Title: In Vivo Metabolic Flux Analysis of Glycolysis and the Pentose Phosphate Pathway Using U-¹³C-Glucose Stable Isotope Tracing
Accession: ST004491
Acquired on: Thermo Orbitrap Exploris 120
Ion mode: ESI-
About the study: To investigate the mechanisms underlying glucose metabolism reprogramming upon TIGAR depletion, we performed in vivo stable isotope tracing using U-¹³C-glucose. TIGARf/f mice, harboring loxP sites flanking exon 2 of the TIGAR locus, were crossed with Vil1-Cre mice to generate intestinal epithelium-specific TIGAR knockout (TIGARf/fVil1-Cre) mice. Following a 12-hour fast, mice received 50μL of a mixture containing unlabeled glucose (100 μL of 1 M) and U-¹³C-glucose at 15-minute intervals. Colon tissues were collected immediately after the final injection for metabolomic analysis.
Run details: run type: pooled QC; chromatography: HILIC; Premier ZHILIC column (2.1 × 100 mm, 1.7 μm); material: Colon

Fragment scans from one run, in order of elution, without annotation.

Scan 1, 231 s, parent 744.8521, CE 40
strong (>30%): 59.0139 201.0714 202.0788 203.0871
medium (5-30%): 156.9914
weak (<5%): 59.9495 81.9593 201.0258 203.0523 255.3100

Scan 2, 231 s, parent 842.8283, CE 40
strong (>30%): 59.0139 201.0714 202.0788 203.0868
medium (5-30%): 156.9905
weak (<5%): 219.0851 350.8759 352.9500 450.8442 548.8015 698.0742

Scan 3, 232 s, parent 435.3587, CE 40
strong (>30%): 201.0715 202.0788 203.0868
medium (5-30%): 59.0139 141.0173 435.3605
weak (<5%): 52.9977 219.8898 431.7989

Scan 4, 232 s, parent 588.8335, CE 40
strong (>30%): 59.0139 156.9910 201.0713 202.0788 203.0868 294.9029
medium (5-30%): 392.8792
weak (<5%): 87.0539 201.0251 246.9968 334.3864 447.7895

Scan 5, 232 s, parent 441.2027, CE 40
strong (>30%): 201.0718 202.0788 203.0867 441.2029
medium (5-30%): 254.1549
weak (<5%): 112.0205 224.9048 294.1510 365.2124 384.1327

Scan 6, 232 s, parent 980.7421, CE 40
strong (>30%): 201.0714 202.0788 203.0866
medium (5-30%): 59.0139 156.9911 294.9026 392.8799 490.8591 588.8359
weak (<5%): 62.0845 274.3350 302.3492

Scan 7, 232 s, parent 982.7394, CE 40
strong (>30%): 201.0714 202.0788 203.0866
medium (5-30%): 59.0138 156.9915 201.0256 490.8541
weak (<5%): 146.8922 232.2152 492.8557

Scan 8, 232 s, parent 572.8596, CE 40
strong (>30%): 201.0715 202.0788 203.0868
medium (5-30%): 59.0139 141.0175 201.0259 278.9289
weak (<5%): 60.9727 68.0459 70.0537 156.9912 185.8377 429.6804 472.5727 540.0777

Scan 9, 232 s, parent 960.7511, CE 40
strong (>30%): 201.0719 202.0788 203.0867
medium (5-30%): 59.0140 132.9439 176.9352 178.9295
weak (<5%): 60.0364 104.1361 151.9516 201.0277

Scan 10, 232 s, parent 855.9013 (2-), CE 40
strong (>30%): 201.0712 202.0788 203.0868
medium (5-30%): 59.0139 796.8696 797.3737
weak (<5%): 55.6577 66.8537 81.4746 112.1040 122.3062 130.0868 150.3374 186.7263 197.7882 217.4967 342.3182 348.3719 716.7272 797.8679 972.7116

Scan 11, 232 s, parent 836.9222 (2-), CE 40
strong (>30%): 201.0716 202.0788 203.0873
medium (5-30%): 59.0140 777.8890 778.3954
weak (<5%): 53.0327 96.3431 114.0564 138.5966 147.8667 155.3477 350.0362 491.2524 783.8980 1397.6130

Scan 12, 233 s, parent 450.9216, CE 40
strong (>30%): 59.0138 201.0716 202.0788 203.0869
medium (5-30%): 156.9908 201.0263
weak (<5%): 202.0539 203.0528 206.0019

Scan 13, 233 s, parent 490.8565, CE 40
strong (>30%): 201.0712 202.0788 203.0868
medium (5-30%): 59.0139 156.9913 294.9055
weak (<5%): 201.0263 201.0939 202.0538 421.0362

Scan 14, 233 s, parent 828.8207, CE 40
strong (>30%): 201.0713 202.0788 203.0867
medium (5-30%): 117.0045 240.9621 338.9393
weak (<5%): 59.0140 121.0711 201.0255 202.0538 202.1035 219.0817 310.7907 436.9137 559.3008 598.3129

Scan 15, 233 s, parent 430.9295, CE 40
strong (>30%): 201.0715 202.0788 203.0869
medium (5-30%): 59.0139 234.9769
weak (<5%): 50.9147 67.1006 68.8835 199.0737 201.0266 202.0538

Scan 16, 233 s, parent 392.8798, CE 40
strong (>30%): 201.0714 202.0788 203.0870
medium (5-30%): 59.0139 156.9914 201.0268
weak (<5%): 136.9207 141.0174 163.8445 202.0558 202.1035 203.0519 348.8994

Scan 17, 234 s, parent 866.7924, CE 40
strong (>30%): 201.0710 202.0788 203.0868
medium (5-30%): 59.0139
weak (<5%): 99.9480 141.0176 156.9908 201.0266 202.1033 203.0526 219.0830 278.9291 376.9056 474.8842

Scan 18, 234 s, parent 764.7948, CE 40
strong (>30%): 201.0713 202.0788 203.0867
medium (5-30%): 132.9444 176.9340
weak (<5%): 59.0136 95.8750 194.9822 201.0245 300.6703 338.3925 355.8857 372.8873 487.4919

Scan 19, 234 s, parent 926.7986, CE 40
strong (>30%): 201.0716 202.0788 203.0868
medium (5-30%): 59.0140 117.0044
weak (<5%): 110.0762 201.0262 201.1525 202.1033 240.9616 285.1162 338.9405 367.7834 436.9120 534.8906

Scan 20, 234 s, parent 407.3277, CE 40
strong (>30%): 201.0717 202.0788 203.0869
weak (<5%): 59.0142 89.0613 97.9988 192.9027 201.0285 202.0536 202.1031 279.8830 407.3276

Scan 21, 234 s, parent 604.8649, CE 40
strong (>30%): 201.0717 202.0788 203.0868
medium (5-30%): 59.0139 156.9911
weak (<5%): 201.0251 203.0509 204.2603 219.0828 278.1589

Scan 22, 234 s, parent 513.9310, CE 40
strong (>30%): 201.0715 202.0788 203.0869
medium (5-30%): 59.0138
weak (<5%): 75.9882 123.8575 147.8391 201.0248 203.0582 219.0825 235.9743 277.7788 384.1433

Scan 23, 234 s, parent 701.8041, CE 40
strong (>30%): 201.0715 202.0788 203.0867
weak (<5%): 167.9294 203.0509 211.9194 219.0820 229.9313

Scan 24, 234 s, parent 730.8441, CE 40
strong (>30%): 201.0713 202.0788 203.0870
medium (5-30%): 117.0042
weak (<5%): 55.0206 59.0138 201.0255 201.0932 203.0252 240.9640 244.7438 338.9391 436.9130

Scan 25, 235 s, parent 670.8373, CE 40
strong (>30%): 201.0714 202.0788 203.0871
medium (5-30%): 59.0140 141.0174 201.0256 278.9305 376.9068
weak (<5%): 190.8014 202.0538 259.8218 606.7833

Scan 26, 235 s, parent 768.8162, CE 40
strong (>30%): 201.0714 202.0788 203.0866
medium (5-30%): 59.0140 376.9067
weak (<5%): 130.9440 141.0173 156.9912 201.0264 203.0518 278.8331 278.9328 306.7142

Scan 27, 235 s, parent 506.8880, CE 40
strong (>30%): 201.0714 202.0788 203.0869
medium (5-30%): 59.0140
weak (<5%): 156.9909 201.0237 202.0282 202.0538 202.1034 202.9794 332.2284

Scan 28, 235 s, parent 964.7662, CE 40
strong (>30%): 201.0715 202.0788 203.0868
weak (<5%): 59.0139 62.9206 75.9031 85.8661 202.0536 203.0509 400.2317 411.4133

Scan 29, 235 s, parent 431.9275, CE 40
strong (>30%): 59.0139 201.0711 202.0788 203.0869
medium (5-30%): 235.9743
weak (<5%): 92.8687 201.0264 208.7773

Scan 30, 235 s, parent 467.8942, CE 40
strong (>30%): 201.0716 202.0788 203.0867
medium (5-30%): 211.9196 229.9321
weak (<5%): 120.8838 167.9298

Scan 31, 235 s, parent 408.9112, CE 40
strong (>30%): 201.0719 202.0788 203.0870
medium (5-30%): 59.0140 156.9905
weak (<5%): 73.9672 74.9120 201.0259 202.0538 213.2620

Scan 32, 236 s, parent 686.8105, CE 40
strong (>30%): 201.0714 202.0788 203.0868
medium (5-30%): 59.0139 156.9914 294.9033 392.8818
weak (<5%): 63.9196 78.9592 606.7836 675.8361

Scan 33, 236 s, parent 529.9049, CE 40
strong (>30%): 201.0719 202.0788 203.0872
medium (5-30%): 59.0140 235.9733
weak (<5%): 202.0537 202.1031 427.9649

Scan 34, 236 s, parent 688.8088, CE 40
strong (>30%): 201.0716 202.0788 203.0870
medium (5-30%): 59.0139 156.9910 392.8746
weak (<5%): 53.0399 87.0092 238.9235 325.6548 356.0704 403.0628 625.4006

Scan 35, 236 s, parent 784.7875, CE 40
strong (>30%): 201.0716 202.0788 203.0873
medium (5-30%): 202.0540
weak (<5%): 59.0140 156.9922 201.0253 219.0819 392.8803 410.2328 587.0205 606.7775

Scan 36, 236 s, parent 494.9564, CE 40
strong (>30%): 201.0720 202.0788 203.0869
medium (5-30%): 59.0139 201.0264
weak (<5%): 143.8757 350.4279

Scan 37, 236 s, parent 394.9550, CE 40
strong (>30%): 201.0714 202.0788 203.0870
medium (5-30%): 59.0139
weak (<5%): 58.0426 59.0108 101.0251 131.1286 202.0543 202.0583 263.1727

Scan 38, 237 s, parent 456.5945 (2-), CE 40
strong (>30%): 202.0788 203.0871
medium (5-30%): 78.9590 134.0479 201.0715
weak (<5%): 62.5841 75.9580 97.0474 117.0932 158.9267 167.4474 202.0547 249.0898 265.7473 444.2256 715.1923

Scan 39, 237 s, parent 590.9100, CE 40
strong (>30%): 201.0713 202.0788 203.0869
medium (5-30%): 59.0140
weak (<5%): 156.9911 201.0259 219.8241 294.0826 436.2987

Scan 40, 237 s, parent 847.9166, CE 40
strong (>30%): 202.0788 203.0872
medium (5-30%): 201.0715
weak (<5%): 59.0141 69.0229 202.0542 202.1031 225.2186

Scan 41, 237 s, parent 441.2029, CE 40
strong (>30%): 201.0714 202.0788 203.0871 441.2027
medium (5-30%): 254.1547
weak (<5%): 73.0594 110.1112 201.0247 202.0567 202.1030 278.1196 294.1505 295.8168 348.1974

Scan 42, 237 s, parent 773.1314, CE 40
strong (>30%): 201.0722 202.0788 203.0870
medium (5-30%): 59.0141 201.0272
weak (<5%): 156.9923 252.7778 362.2139

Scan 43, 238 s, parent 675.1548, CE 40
strong (>30%): 201.0712 202.0788 203.0865
medium (5-30%): 59.0140
weak (<5%): 95.9700 135.9113 156.9904 176.0810 201.0249 202.1032 203.0451 289.9100

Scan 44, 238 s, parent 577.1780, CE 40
strong (>30%): 201.0718 202.0788 203.0868
medium (5-30%): 59.0141
weak (<5%): 61.9942 82.9243 135.0522 175.8128 201.0262

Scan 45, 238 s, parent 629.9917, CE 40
strong (>30%): 201.0716 202.0788 203.0871
medium (5-30%): 59.0141
weak (<5%): 80.9713 508.3555 525.5908 535.2114 545.6012

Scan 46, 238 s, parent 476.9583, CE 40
strong (>30%): 201.0711 202.0788 203.0863
medium (5-30%): 59.0141
weak (<5%): 58.0425 202.1031 454.1319

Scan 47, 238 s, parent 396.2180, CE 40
strong (>30%): 201.0718 202.0788 203.0869 396.2178
medium (5-30%): 201.0262
weak (<5%): 59.0142 74.0055 75.9436 202.1033 277.9755 330.7570 351.1938 366.2174 380.1862

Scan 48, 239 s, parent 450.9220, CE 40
strong (>30%): 201.0712 202.0788 203.0869
medium (5-30%): 59.0140
weak (<5%): 234.0765

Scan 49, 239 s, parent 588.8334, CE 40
strong (>30%): 201.0716 202.0788 203.0869
medium (5-30%): 59.0140
weak (<5%): 156.9915 201.0234 344.6592 351.9691 553.2372

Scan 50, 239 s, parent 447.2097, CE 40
strong (>30%): 201.0715 202.0788 203.0869
weak (<5%): 130.0879

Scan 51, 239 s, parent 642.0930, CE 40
strong (>30%): 201.0714 202.0788 203.0869
medium (5-30%): 124.0076
weak (<5%): 94.9973 201.0290

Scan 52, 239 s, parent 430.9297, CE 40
strong (>30%): 201.0713 202.0788 203.0869
medium (5-30%): 124.0079 201.0264
weak (<5%): 59.0140 336.1248

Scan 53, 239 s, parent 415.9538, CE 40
strong (>30%): 201.0716 202.0788 203.0867
medium (5-30%): 165.0094
weak (<5%): 227.9697

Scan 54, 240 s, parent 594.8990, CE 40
strong (>30%): 124.0074 201.0711 202.0788 203.0866
medium (5-30%): 286.9781
weak (<5%): 79.9575 127.1034 142.9003 150.0054 154.8067 185.8780 201.0250 202.0540 202.0586

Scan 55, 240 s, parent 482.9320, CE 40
strong (>30%): 201.0710 202.0788 203.0870
medium (5-30%): 124.0075
weak (<5%): 101.1338

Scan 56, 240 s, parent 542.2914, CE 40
strong (>30%): 201.0713 202.0788 203.0869
medium (5-30%): 124.0078 542.2960
weak (<5%): 136.9149

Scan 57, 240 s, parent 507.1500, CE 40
strong (>30%): 124.0074 201.0718 202.0788 203.0868
weak (<5%): 79.9575 100.9795 268.7525 272.7759

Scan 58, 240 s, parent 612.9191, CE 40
strong (>30%): 124.0075 202.0788 203.0871
medium (5-30%): 79.9576 201.0716 286.9791
weak (<5%): 272.1586 382.1608

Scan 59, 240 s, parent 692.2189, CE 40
strong (>30%): 124.0076 201.0718 202.0788 203.0869
medium (5-30%): 79.9576
weak (<5%): 67.0096 584.6569

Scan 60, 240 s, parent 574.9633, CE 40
strong (>30%): 124.0074 202.0788 203.0869
medium (5-30%): 201.0716 286.9777
weak (<5%): 54.0031 79.9576 90.0403 262.2658 411.9842
